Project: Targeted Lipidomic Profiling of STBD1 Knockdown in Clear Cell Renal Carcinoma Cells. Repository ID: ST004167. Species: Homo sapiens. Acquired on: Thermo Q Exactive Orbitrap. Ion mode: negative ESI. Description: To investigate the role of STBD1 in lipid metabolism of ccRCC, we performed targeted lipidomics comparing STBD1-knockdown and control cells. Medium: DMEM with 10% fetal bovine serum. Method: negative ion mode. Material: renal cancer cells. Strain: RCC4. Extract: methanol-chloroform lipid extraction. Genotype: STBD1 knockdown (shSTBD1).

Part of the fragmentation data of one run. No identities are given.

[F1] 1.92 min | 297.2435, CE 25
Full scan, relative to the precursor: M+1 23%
m/z 297.2426 ... 1.00; 133.5710 ... 0.11.

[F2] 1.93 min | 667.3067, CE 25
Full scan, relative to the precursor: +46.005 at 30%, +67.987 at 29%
m/z 599.3199 ... 1.00; 241.0121 ... 0.36; 158.9743 ... 0.40; 153.9286 ... 0.23; 115.9194 ... 0.56; 100.9318 ... 0.29.

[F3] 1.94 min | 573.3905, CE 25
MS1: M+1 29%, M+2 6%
m/z 513.3688 ... 0.89; 288.2926 ... 1.00; 242.0790 ... 0.03; 224.0688 ... 0.10.

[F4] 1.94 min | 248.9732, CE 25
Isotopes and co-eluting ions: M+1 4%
m/z 249.0260 ... 0.01; 248.9731 ... 1.00; 248.9192 ... 0.01.

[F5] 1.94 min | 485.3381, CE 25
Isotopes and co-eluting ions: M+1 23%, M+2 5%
m/z 485.3378 ... 0.29; 288.2926 ... 1.00; 196.0376 ... 0.10.

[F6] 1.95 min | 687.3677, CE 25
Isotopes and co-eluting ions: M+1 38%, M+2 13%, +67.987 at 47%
m/z 163.1551 ... 0.24; 158.9749 ... 0.94; 115.9194 ... 1.00; 100.9317 ... 0.37; 99.8732 ... 0.23; 75.0743 ... 0.21.

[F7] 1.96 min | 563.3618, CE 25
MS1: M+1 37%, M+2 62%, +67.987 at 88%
m/z 513.3693 ... 0.96; 500.9265 ... 0.33; 288.2923 ... 1.00; 221.0662 ... 0.33; 95.0114 ... 0.36.

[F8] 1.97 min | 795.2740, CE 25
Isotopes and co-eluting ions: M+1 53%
m/z 421.8257 ... 0.16; 399.1270 ... 0.18; 320.1414 ... 0.13; 315.1003 ... 0.15; 296.1395 ... 0.15; 170.1688 ... 0.15; 158.9745 ... 0.53; 115.9193 ... 1.00; 100.9318 ... 0.41.

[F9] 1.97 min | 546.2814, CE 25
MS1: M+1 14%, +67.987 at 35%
m/z 546.2853 ... 1.00; 478.2940 ... 0.76; 281.2487 ... 0.86; 152.9955 ... 0.84; 117.9674 ... 0.35; 92.0319 ... 0.31; 75.9211 ... 0.38.

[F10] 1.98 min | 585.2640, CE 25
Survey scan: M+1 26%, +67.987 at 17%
m/z 534.3563 ... 0.94; 389.8539 ... 0.90; 298.9976 ... 0.92; 254.0421 ... 1.00; 168.0952 ... 0.95.

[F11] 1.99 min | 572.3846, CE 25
m/z 512.3629 ... 0.81; 479.3508 ... 0.25; 461.1885 ... 0.26; 287.2855 ... 1.00; 254.0511 ... 0.22; 253.8322 ... 0.21.

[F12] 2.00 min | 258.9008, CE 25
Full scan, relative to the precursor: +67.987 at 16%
m/z 215.8182 ... 0.02; 200.8584 ... 1.00; 99.9245 ... 0.21.

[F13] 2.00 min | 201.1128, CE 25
m/z 201.1129 ... 0.51; 183.1018 ... 0.06; 157.0860 ... 0.04; 139.1121 ... 0.15; 115.9190 ... 0.04; 105.0253 ... 0.03; 100.9243 ... 0.06; 99.9245 ... 1.00; 97.0278 ... 0.04; 75.0070 ... 0.06.

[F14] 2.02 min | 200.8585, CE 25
m/z 200.8587 ... 1.00; 183.1021 ... 0.01; 143.1067 ... 0.01; 139.1118 ... 0.01; 115.9195 ... 0.01; 99.9244 ... 0.20.

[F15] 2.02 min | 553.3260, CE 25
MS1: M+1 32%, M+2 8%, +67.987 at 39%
m/z 485.3371 ... 0.70; 288.2923 ... 1.00; 98.8860 ... 0.15; 98.0734 ... 0.14.

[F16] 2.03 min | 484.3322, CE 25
m/z 484.3313 ... 0.32; 366.0423 ... 0.07; 301.0826 ... 0.07; 287.2863 ... 1.00; 196.0385 ... 0.09; 82.9844 ... 0.06; 82.9515 ... 0.06.

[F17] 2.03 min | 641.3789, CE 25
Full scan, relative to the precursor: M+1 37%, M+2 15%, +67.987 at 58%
m/z 199.8682 ... 0.21; 112.9842 ... 1.00; 97.0212 ... 0.22; 79.0509 ... 0.18.

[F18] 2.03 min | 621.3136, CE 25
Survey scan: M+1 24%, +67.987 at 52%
m/z 485.3389 ... 1.00; 288.2918 ... 0.55; 263.1809 ... 0.31; 256.0946 ... 0.28; 246.9451 ... 0.29.

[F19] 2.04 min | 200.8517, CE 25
m/z 183.1029 ... 0.07; 139.1119 ... 0.15; 139.0756 ... 0.05; 115.9193 ... 0.06; 99.9245 ... 1.00; 75.0069 ... 0.04.

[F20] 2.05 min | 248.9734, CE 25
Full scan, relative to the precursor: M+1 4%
m/z 249.0267 ... 0.01; 249.0157 ... 0.01; 248.9731 ... 1.00; 248.9193 ... 0.01.

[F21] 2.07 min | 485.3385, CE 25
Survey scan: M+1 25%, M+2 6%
m/z 485.3383 ... 0.32; 288.2926 ... 1.00; 288.2596 ... 0.03; 196.0380 ... 0.10.

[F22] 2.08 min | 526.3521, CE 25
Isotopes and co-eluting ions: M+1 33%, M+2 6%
m/z 466.3304 ... 1.00; 288.7462 ... 0.04; 101.1141 ... 0.03; 97.4757 ... 0.03; 81.4649 ... 0.03; 78.7881 ... 0.03.

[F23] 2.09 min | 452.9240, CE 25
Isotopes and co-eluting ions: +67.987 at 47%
m/z 450.3755 ... 0.27; 428.3333 ... 0.26; 334.0174 ... 0.26; 237.9382 ... 0.31; 159.9218 ... 0.31; 149.0487 ... 0.30; 112.9842 ... 1.00.

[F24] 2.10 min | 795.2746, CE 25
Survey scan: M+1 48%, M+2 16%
m/z 761.4060 ... 0.28; 468.1049 ... 0.24; 438.8105 ... 0.23; 312.2068 ... 0.26; 299.9861 ... 0.28; 158.9749 ... 0.58; 120.9699 ... 0.25; 115.9193 ... 1.00; 100.9319 ... 0.30.

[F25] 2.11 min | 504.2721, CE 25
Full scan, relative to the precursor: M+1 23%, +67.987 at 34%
m/z 474.4623 ... 0.06; 436.2832 ... 1.00; 307.2644 ... 0.10; 196.0372 ... 0.07; 194.0536 ... 0.06; 193.9151 ... 0.06; 140.0105 ... 0.07; 113.0615 ... 0.07; 108.1349 ... 0.07; 96.0280 ... 0.07.

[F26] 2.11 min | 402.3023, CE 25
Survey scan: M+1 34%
m/z 402.3020 ... 1.00; 264.6837 ... 0.30; 225.3513 ... 0.28; 169.2010 ... 0.26; 149.0597 ... 0.30; 97.4772 ... 0.35; 83.4540 ... 0.26.

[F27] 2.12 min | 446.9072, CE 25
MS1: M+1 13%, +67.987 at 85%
m/z 402.8291 ... 0.25; 203.4877 ... 0.25; 174.9557 ... 1.00; 97.4763 ... 0.29; 92.3974 ... 0.22; 91.4993 ... 0.23.

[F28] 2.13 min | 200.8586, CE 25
m/z 200.8588 ... 1.00; 157.0868 ... 0.01; 139.1120 ... 0.05; 125.0809 ... 0.01; 115.9192 ... 0.02; 100.9321 ... 0.01; 99.9245 ... 0.17; 97.0280 ... 0.01; 75.0069 ... 0.01.

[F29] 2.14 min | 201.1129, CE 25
m/z 201.1126 ... 0.80; 183.1029 ... 0.11; 139.1122 ... 0.22; 115.9193 ... 0.10; 100.9249 ... 0.07; 99.9245 ... 1.00; 75.0070 ... 0.09.

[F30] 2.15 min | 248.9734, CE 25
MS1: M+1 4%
m/z 249.0265 ... 0.01; 248.9731 ... 1.00; 248.9193 ... 0.01.

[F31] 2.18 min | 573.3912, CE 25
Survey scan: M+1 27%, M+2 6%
m/z 513.3698 ... 0.97; 288.2935 ... 1.00; 236.4901 ... 0.13; 150.6696 ... 0.13; 105.9265 ... 0.12; 97.4767 ... 0.29; 94.4463 ... 0.13.

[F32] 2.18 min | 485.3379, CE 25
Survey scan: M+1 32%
m/z 485.3382 ... 0.41; 405.2539 ... 0.10; 288.2924 ... 1.00; 253.2842 ... 0.10.

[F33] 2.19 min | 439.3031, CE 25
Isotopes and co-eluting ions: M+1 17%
m/z 439.3034 ... 1.00; 359.1729 ... 0.11; 295.2626 ... 0.11; 238.9659 ... 0.11.

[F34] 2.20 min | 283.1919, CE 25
m/z 283.1921 ... 1.00; 82.9263 ... 0.27.

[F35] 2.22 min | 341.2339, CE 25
m/z 332.9521 ... 0.11; 297.2440 ... 0.49; 223.8415 ... 0.21; 222.8407 ... 1.00; 158.9748 ... 0.57; 115.9193 ... 0.62; 100.9317 ... 0.21.

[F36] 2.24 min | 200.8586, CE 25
m/z 200.8588 ... 1.00; 183.1023 ... 0.02; 157.0862 ... 0.03; 139.1120 ... 0.05; 139.0751 ... 0.02; 115.9197 ... 0.01; 99.9245 ... 0.20; 97.0278 ... 0.01; 89.9461 ... 0.01; 75.0068 ... 0.02.

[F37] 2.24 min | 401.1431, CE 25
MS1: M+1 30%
m/z 292.3163 ... 0.56; 203.8385 ... 0.55; 115.9193 ... 0.75; 99.9241 ... 1.00.

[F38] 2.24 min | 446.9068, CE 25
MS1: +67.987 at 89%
m/z 300.5562 ... 0.21; 277.4078 ... 0.22; 197.4700 ... 0.21; 185.0911 ... 0.21; 174.9549 ... 1.00; 142.0480 ... 0.21; 124.4484 ... 0.22; 97.4773 ... 0.27.

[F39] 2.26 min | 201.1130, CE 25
m/z 201.1125 ... 0.90; 183.1029 ... 0.22; 139.1117 ... 0.30; 115.9195 ... 0.10; 107.9246 ... 0.07; 100.9245 ... 0.09; 99.9244 ... 1.00; 97.0280 ... 0.13; 87.8690 ... 0.06; 75.0069 ... 0.10.

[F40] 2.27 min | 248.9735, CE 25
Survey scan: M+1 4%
m/z 248.9732 ... 1.00; 112.9846 ... 0.01.

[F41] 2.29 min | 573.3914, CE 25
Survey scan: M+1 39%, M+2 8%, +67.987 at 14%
m/z 513.3685 ... 0.73; 288.2928 ... 1.00; 149.7329 ... 0.15; 119.4920 ... 0.15; 97.4789 ... 0.35; 94.2969 ... 0.14.

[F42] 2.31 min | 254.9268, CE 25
m/z 186.9404 ... 1.00; 78.9571 ... 0.17.

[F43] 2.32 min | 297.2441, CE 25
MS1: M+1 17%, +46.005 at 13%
m/z 297.2432 ... 1.00; 275.2715 ... 0.12; 91.0815 ... 0.10; 77.9953 ... 0.11.

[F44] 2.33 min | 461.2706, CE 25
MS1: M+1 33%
m/z 461.2684 ... 1.00; 431.2138 ... 0.10; 349.1441 ... 0.33; 281.8174 ... 0.08; 144.0605 ... 0.08.

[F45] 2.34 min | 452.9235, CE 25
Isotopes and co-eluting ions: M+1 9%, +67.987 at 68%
m/z 248.9043 ... 0.32; 151.6732 ... 0.28; 139.2621 ... 0.28; 128.0333 ... 0.29; 112.9841 ... 1.00; 97.4795 ... 0.49; 85.2135 ... 0.27.

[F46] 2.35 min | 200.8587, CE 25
m/z 200.8588 ... 1.00; 183.1020 ... 0.03; 157.0864 ... 0.03; 155.0706 ... 0.01; 139.1120 ... 0.05; 115.9192 ... 0.02; 99.9245 ... 0.17; 75.9540 ... 0.02; 75.0069 ... 0.02.

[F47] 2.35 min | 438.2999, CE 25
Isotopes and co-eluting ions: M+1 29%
m/z 438.2992 ... 1.00; 236.5634 ... 0.15; 204.2486 ... 0.15; 178.1856 ... 0.15; 100.3925 ... 0.13; 99.6787 ... 0.15; 97.4821 ... 0.14; 97.4770 ... 0.26.

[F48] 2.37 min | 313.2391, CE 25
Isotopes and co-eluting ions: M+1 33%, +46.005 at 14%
m/z 313.2376 ... 0.75; 115.9189 ... 0.32; 114.9332 ... 0.17; 110.1373 ... 0.22; 75.0065 ... 1.00.

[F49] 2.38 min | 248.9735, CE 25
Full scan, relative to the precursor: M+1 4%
m/z 248.9731 ... 1.00; 112.9844 ... 0.01.

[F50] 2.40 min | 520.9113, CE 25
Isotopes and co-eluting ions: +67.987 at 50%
m/z 197.1989 ... 0.41; 185.1409 ... 0.40; 159.3872 ... 0.41; 112.9841 ... 1.00; 99.4247 ... 0.38; 96.5046 ... 0.42; 83.5611 ... 0.39; 80.7632 ... 0.43; 80.7284 ... 0.42.

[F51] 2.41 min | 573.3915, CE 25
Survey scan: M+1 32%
m/z 513.3718 ... 0.52; 389.1058 ... 0.20; 336.8255 ... 0.17; 288.2932 ... 1.00.

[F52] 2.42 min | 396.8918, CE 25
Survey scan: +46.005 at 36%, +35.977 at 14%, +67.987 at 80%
m/z 259.8865 ... 0.35; 192.9289 ... 0.67; 163.8280 ... 0.40; 146.9227 ... 1.00; 101.9669 ... 0.32; 90.9317 ... 0.36.

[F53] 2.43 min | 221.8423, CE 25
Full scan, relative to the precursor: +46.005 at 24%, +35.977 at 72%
m/z 221.8423 ... 1.00; 166.9550 ... 0.09; 117.9005 ... 0.09.

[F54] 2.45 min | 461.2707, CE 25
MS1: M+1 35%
m/z 461.2693 ... 1.00; 349.1450 ... 0.24; 342.4707 ... 0.10; 97.4790 ... 0.16; 75.9276 ... 0.09.

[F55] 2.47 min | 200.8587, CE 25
m/z 200.8588 ... 1.00; 183.1020 ... 0.04; 181.0919 ... 0.02; 157.0859 ... 0.03; 139.1122 ... 0.07; 133.1108 ... 0.02; 115.9197 ... 0.03; 99.9244 ... 0.20; 75.0068 ... 0.03.

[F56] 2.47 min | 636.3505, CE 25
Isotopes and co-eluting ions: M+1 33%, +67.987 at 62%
m/z 501.1621 ... 0.18; 369.0366 ... 0.17; 273.9431 ... 0.17; 206.8557 ... 0.15; 112.9842 ... 1.00.

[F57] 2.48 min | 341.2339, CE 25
m/z 297.2425 ... 0.68; 254.8572 ... 0.13; 222.8403 ... 1.00; 158.9741 ... 0.59; 115.9193 ... 0.67; 100.9317 ... 0.32; 75.0068 ... 0.13.

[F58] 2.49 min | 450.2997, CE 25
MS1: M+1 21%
m/z 450.2992 ... 1.00; 398.8458 ... 0.16; 202.5907 ... 0.14; 196.0387 ... 0.22; 121.1750 ... 0.18; 97.4807 ... 0.45; 76.2659 ... 0.13.

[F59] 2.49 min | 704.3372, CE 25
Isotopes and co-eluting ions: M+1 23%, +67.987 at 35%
m/z 670.1974 ... 0.21; 581.1279 ... 0.67; 299.7947 ... 0.21; 278.9811 ... 0.19; 191.1765 ... 0.21; 112.9844 ... 1.00.

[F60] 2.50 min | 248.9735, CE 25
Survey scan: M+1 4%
m/z 248.9731 ... 1.00; 112.9843 ... 0.01.

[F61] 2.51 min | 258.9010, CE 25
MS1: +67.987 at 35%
m/z 200.8584 ... 1.00; 185.9174 ... 0.05; 146.9376 ... 0.07; 134.1449 ... 0.06; 99.9238 ... 0.21.

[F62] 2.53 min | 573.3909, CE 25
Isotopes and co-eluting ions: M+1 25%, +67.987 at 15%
m/z 513.3704 ... 0.32; 468.9286 ... 0.29; 288.2925 ... 1.00; 95.9592 ... 0.19; 75.0700 ... 0.22.

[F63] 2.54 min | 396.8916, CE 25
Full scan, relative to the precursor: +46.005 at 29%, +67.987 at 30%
m/z 382.4928 ... 0.35; 192.9289 ... 1.00; 146.9225 ... 0.62; 120.2053 ... 0.36; 102.8349 ... 0.34; 99.6045 ... 0.34; 97.4820 ... 0.35; 97.4766 ... 0.93; 78.9313 ... 0.38.

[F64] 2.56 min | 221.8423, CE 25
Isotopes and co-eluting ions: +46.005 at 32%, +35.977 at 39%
m/z 221.8420 ... 1.00; 162.8388 ... 0.18; 154.0613 ... 0.11.

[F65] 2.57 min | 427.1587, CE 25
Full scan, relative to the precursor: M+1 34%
m/z 427.1597 ... 0.38; 254.1918 ... 0.17; 159.1744 ... 0.17; 116.9272 ... 0.31; 115.9195 ... 1.00; 100.9318 ... 0.20; 99.9241 ... 0.65.

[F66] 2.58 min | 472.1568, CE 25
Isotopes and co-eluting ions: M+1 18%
m/z 344.5269 ... 0.73; 233.2976 ... 0.63; 130.6254 ... 0.51; 127.9964 ... 0.59; 115.2936 ... 0.57; 108.4459 ... 0.58; 100.9314 ... 0.58; 97.6408 ... 0.56; 97.4782 ... 1.00; 80.6639 ... 0.58.

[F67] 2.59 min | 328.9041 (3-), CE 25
m/z 581.1483 ... 1.00; 192.9283 ... 0.69; 170.5677 ... 0.29; 146.9221 ... 0.70; 133.7382 ... 0.32; 113.4780 ... 0.29; 99.0266 ... 0.28; 97.4805 ... 0.36; 93.9893 ... 0.30; 90.9316 ... 0.35.

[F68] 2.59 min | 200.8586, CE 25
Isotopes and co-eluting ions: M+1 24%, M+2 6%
m/z 200.8589 ... 1.00; 183.1027 ... 0.04; 158.8923 ... 0.02; 157.0873 ... 0.03; 139.1121 ... 0.10; 139.0749 ... 0.02; 115.9195 ... 0.04; 99.9245 ... 0.22; 97.0278 ... 0.03; 75.0068 ... 0.02.

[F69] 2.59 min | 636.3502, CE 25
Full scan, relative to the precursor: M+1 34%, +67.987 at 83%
m/z 542.2836 ... 0.21; 493.0119 ... 0.27; 149.0283 ... 0.27; 112.9844 ... 1.00.

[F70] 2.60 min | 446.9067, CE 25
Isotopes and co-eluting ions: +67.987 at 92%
m/z 360.8904 ... 0.17; 242.9438 ... 0.23; 223.3938 ... 0.17; 174.9548 ... 1.00; 146.2865 ... 0.15; 97.4768 ... 0.43; 87.7947 ... 0.14.

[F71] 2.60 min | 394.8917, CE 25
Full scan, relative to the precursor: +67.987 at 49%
m/z 269.3669 ... 0.32; 190.9279 ... 1.00; 146.9375 ... 0.67; 97.4804 ... 0.52; 84.9986 ... 0.29.

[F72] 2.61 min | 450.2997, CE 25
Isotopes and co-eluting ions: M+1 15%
m/z 450.2995 ... 1.00; 239.3381 ... 0.21; 103.8207 ... 0.22; 97.4783 ... 0.44.

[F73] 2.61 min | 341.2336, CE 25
m/z 341.2362 ... 0.12; 297.2436 ... 0.52; 222.8407 ... 1.00; 158.9749 ... 0.47; 115.9193 ... 0.53; 100.9320 ... 0.20; 88.9672 ... 0.15; 87.0493 ... 0.14; 75.0071 ... 0.13.

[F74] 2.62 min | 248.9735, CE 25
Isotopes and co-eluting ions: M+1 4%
m/z 248.9731 ... 1.00; 112.9843 ... 0.01.

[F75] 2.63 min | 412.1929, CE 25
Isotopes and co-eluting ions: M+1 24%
m/z 412.1930 ... 1.00; 313.5984 ... 0.22; 246.8501 ... 0.24; 155.9507 ... 0.42; 129.4128 ... 0.24; 126.3715 ... 0.23; 97.4807 ... 0.25; 97.4748 ... 0.28; 75.1465 ... 0.21.

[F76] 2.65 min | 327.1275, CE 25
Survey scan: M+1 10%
m/z 327.1269 ... 1.00; 302.9442 ... 0.03; 283.1375 ... 0.03; 235.1919 ... 0.03; 181.8170 ... 0.03; 146.9381 ... 0.05; 116.9272 ... 0.34; 115.9193 ... 0.07; 100.9320 ... 0.05; 99.9238 ... 0.09.

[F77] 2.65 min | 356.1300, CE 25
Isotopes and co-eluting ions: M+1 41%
m/z 330.1511 ... 1.00; 181.0386 ... 0.20; 116.9271 ... 0.76; 115.9197 ... 0.44; 99.9243 ... 0.25.

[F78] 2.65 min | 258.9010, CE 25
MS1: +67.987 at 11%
m/z 200.8583 ... 1.00; 151.0106 ... 0.04; 146.9376 ... 0.06; 99.9238 ... 0.16.

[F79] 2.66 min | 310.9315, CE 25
m/z 295.2773 ... 0.08; 197.9942 ... 0.08; 174.9554 ... 1.00; 120.1516 ... 0.07.

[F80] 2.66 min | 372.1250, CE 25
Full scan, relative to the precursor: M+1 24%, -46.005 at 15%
m/z 236.0149 ... 1.00; 206.2337 ... 0.58; 124.9748 ... 0.59; 115.9199 ... 0.66.

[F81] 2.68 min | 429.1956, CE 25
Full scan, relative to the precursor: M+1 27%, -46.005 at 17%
m/z 429.1920 ... 0.26; 242.0687 ... 0.23; 238.8956 ... 0.27; 211.9732 ... 0.25; 187.1640 ... 0.20; 172.9541 ... 0.90; 116.9271 ... 0.93; 115.9193 ... 1.00; 115.0791 ... 0.19; 100.9317 ... 0.30.

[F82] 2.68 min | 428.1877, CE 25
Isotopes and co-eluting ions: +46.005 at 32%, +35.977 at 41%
m/z 354.6716 ... 0.35; 291.8850 ... 0.34; 117.9340 ... 0.35; 110.9950 ... 0.31; 99.9239 ... 1.00; 75.0357 ... 0.38.

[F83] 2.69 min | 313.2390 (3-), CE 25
m/z 801.7097 ... 0.23; 589.7646 ... 0.23; 529.1512 ... 0.27; 313.2391 ... 1.00; 279.1422 ... 0.23; 244.8971 ... 0.28; 203.4716 ... 0.22; 104.1521 ... 0.21; 97.4796 ... 0.33; 75.0066 ... 0.75.

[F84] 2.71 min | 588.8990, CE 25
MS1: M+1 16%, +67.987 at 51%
m/z 460.5844 ... 0.91; 232.6925 ... 1.00; 151.7720 ... 0.86; 97.4810 ... 0.89.

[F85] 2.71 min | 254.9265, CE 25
m/z 195.1046 ... 0.17; 186.9405 ... 1.00; 115.9320 ... 0.17.

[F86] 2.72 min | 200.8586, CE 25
m/z 200.8590 ... 1.00; 183.1024 ... 0.06; 183.0652 ... 0.03; 158.8911 ... 0.03; 157.0866 ... 0.04; 148.0051 ... 0.03; 139.1118 ... 0.12; 139.0755 ... 0.05; 99.9245 ... 0.22; 97.0277 ... 0.03.

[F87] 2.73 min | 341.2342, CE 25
m/z 297.2429 ... 0.79; 248.2151 ... 0.17; 239.8060 ... 0.15; 232.9372 ... 0.14; 223.8414 ... 0.16; 222.8407 ... 1.00; 207.0021 ... 0.13; 198.9273 ... 0.14; 158.9747 ... 0.56; 115.9194 ... 0.73.

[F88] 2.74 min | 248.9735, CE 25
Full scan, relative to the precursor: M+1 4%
m/z 248.9731 ... 1.00; 112.9844 ... 0.01.

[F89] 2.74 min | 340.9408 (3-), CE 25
m/z 731.9369 ... 0.15; 297.2426 ... 0.41; 222.8404 ... 1.00; 158.9746 ... 0.80; 140.1156 ... 0.14; 131.7983 ... 0.14; 115.9194 ... 0.47; 100.9323 ... 0.20; 97.4780 ... 0.15; 79.7468 ... 0.15.

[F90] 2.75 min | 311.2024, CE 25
m/z 311.1982 ... 0.62; 293.2137 ... 0.07; 174.9552 ... 1.00; 149.0961 ... 0.10; 146.9601 ... 0.12; 100.9432 ... 0.07.

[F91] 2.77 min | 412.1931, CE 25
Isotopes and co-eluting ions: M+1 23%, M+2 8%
m/z 412.1923 ... 1.00; 406.0461 ... 0.14; 387.8679 ... 0.14; 155.9511 ... 0.49; 121.0182 ... 0.11; 99.9242 ... 0.33; 90.8692 ... 0.12.

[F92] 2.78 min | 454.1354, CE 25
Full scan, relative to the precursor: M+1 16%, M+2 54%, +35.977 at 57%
m/z 381.1056 ... 1.00; 362.6670 ... 0.14; 191.9329 ... 0.14; 128.9194 ... 0.13; 102.9989 ... 0.12.

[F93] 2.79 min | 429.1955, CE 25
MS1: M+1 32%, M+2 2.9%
m/z 429.1949 ... 0.12; 244.9296 ... 0.06; 172.9540 ... 0.17; 116.9272 ... 0.07; 115.9194 ... 1.00; 100.9317 ... 0.26.

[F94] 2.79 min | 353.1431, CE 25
m/z 353.1435 ... 1.00; 215.8752 ... 0.07; 169.1026 ... 0.07; 116.9273 ... 0.45; 115.9194 ... 0.12; 99.9241 ... 0.16.

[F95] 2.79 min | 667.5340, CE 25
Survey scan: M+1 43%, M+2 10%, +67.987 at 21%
m/z 667.5333 ... 0.27; 594.4554 ... 0.08; 473.5644 ... 0.06; 460.1330 ... 0.07; 356.2225 ... 0.06; 255.2328 ... 1.00; 201.0920 ... 0.06.

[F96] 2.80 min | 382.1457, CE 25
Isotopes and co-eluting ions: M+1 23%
m/z 356.1667 ... 1.00; 341.7962 ... 0.41; 320.1458 ... 0.36; 307.7411 ... 0.36; 143.1011 ... 0.33; 116.9269 ... 0.60; 115.9191 ... 0.43.

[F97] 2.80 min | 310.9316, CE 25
m/z 174.9553 ... 1.00; 149.0968 ... 0.07; 77.9606 ... 0.06.

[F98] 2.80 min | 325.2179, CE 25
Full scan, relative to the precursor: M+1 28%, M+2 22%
m/z 325.2168 ... 1.00; 275.8672 ... 0.14; 130.1156 ... 0.13; 130.0706 ... 0.14.

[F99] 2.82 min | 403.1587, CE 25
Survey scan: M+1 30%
m/z 403.1591 ... 0.78; 166.9827 ... 0.18; 116.9272 ... 0.37; 115.9196 ... 0.47; 99.9243 ... 1.00; 98.8625 ... 0.21; 89.9647 ... 0.19; 85.1197 ... 0.17.

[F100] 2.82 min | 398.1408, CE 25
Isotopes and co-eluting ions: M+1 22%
m/z 353.1430 ... 0.95; 341.2183 ... 0.69; 145.9816 ... 0.72; 99.9240 ... 1.00.

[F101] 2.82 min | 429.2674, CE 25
m/z 386.0668 ... 0.06; 255.2328 ... 0.07; 172.9541 ... 0.19; 119.1427 ... 0.06; 115.9195 ... 1.00; 100.9323 ... 0.33; 99.9238 ... 0.08.

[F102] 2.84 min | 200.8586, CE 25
m/z 200.8589 ... 1.00; 183.1026 ... 0.08; 156.8943 ... 0.03; 139.1120 ... 0.12; 139.0739 ... 0.03; 131.9012 ... 0.03; 115.9194 ... 0.04; 99.9244 ... 0.20; 97.0279 ... 0.04.

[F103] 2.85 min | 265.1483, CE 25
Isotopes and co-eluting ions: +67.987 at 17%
m/z 265.1480 ... 1.00; 217.3969 ... 0.10; 161.4340 ... 0.09; 121.0971 ... 0.09; 97.4779 ... 0.12; 78.0743 ... 0.08.

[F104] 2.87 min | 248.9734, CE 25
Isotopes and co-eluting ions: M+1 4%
m/z 248.9731 ... 1.00; 112.9843 ... 0.01.

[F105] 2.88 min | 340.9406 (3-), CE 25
m/z 960.7612 ... 0.20; 462.6905 ... 0.16; 397.4054 ... 0.17; 297.2417 ... 0.75; 222.8401 ... 1.00; 158.9745 ... 0.51; 153.8545 ... 0.16; 115.9192 ... 0.41; 97.4789 ... 0.62; 81.0021 ... 0.15.

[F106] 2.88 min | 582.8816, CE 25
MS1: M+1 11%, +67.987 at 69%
m/z 242.9433 ... 1.00; 229.1531 ... 0.33; 181.5062 ... 0.32; 174.9551 ... 0.83; 115.5631 ... 0.28; 97.4778 ... 0.44; 95.7366 ... 0.27; 75.3476 ... 0.26.

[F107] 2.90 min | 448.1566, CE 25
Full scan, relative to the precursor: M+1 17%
m/z 329.9708 ... 0.93; 304.9438 ... 1.00; 150.9971 ... 0.76; 81.9363 ... 0.90.

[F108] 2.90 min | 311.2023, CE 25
m/z 174.9553 ... 1.00; 149.0964 ... 0.11; 97.4761 ... 0.12; 77.3874 ... 0.08.

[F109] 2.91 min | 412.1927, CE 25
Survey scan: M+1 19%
m/z 412.1917 ... 1.00; 258.1036 ... 0.36; 188.9103 ... 0.33; 147.8262 ... 0.37.

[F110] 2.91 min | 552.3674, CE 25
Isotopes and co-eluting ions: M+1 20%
m/z 492.3472 ... 1.00; 360.7397 ... 0.48; 97.4798 ... 0.97; 80.7442 ... 0.51.

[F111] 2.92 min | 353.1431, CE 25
m/z 353.1418 ... 1.00; 323.3989 ... 0.10; 307.2051 ... 0.10; 180.9875 ... 0.10; 128.9603 ... 0.11; 116.9270 ... 0.29.

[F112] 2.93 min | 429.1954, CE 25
m/z 116.9270 ... 0.56; 115.9194 ... 0.81; 99.9240 ... 1.00.

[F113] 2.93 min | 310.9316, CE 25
m/z 235.1683 ... 0.06; 174.9553 ... 1.00; 101.8979 ... 0.06.

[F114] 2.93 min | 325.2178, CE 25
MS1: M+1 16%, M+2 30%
m/z 325.2174 ... 1.00; 258.3962 ... 0.13; 176.7661 ... 0.16; 170.2852 ... 0.14; 140.5855 ... 0.12; 114.6018 ... 0.14; 97.4800 ... 0.26; 88.8574 ... 0.15.

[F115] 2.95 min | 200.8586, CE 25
m/z 200.8589 ... 1.00; 183.1024 ... 0.03; 157.0863 ... 0.04; 139.1122 ... 0.13; 99.9245 ... 0.16; 97.0281 ... 0.04; 75.0070 ... 0.05.

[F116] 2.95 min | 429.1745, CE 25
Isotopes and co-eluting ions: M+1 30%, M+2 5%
m/z 429.1744 ... 0.60; 278.9250 ... 0.30; 160.0554 ... 0.25; 158.9081 ... 0.26; 116.9272 ... 0.51; 115.9196 ... 0.65; 99.9240 ... 1.00.

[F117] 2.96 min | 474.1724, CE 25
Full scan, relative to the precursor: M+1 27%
m/z 222.7684 ... 0.47; 195.3660 ... 0.49; 141.9362 ... 0.45; 108.0320 ... 0.49; 102.3704 ... 0.41; 97.4772 ... 1.00.

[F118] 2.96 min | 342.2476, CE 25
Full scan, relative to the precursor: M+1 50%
m/z 298.2475 ... 0.79; 197.2932 ... 0.49; 159.3589 ... 0.52; 158.9739 ... 0.51; 97.4778 ... 1.00; 84.7338 ... 0.49; 75.4213 ... 0.51.
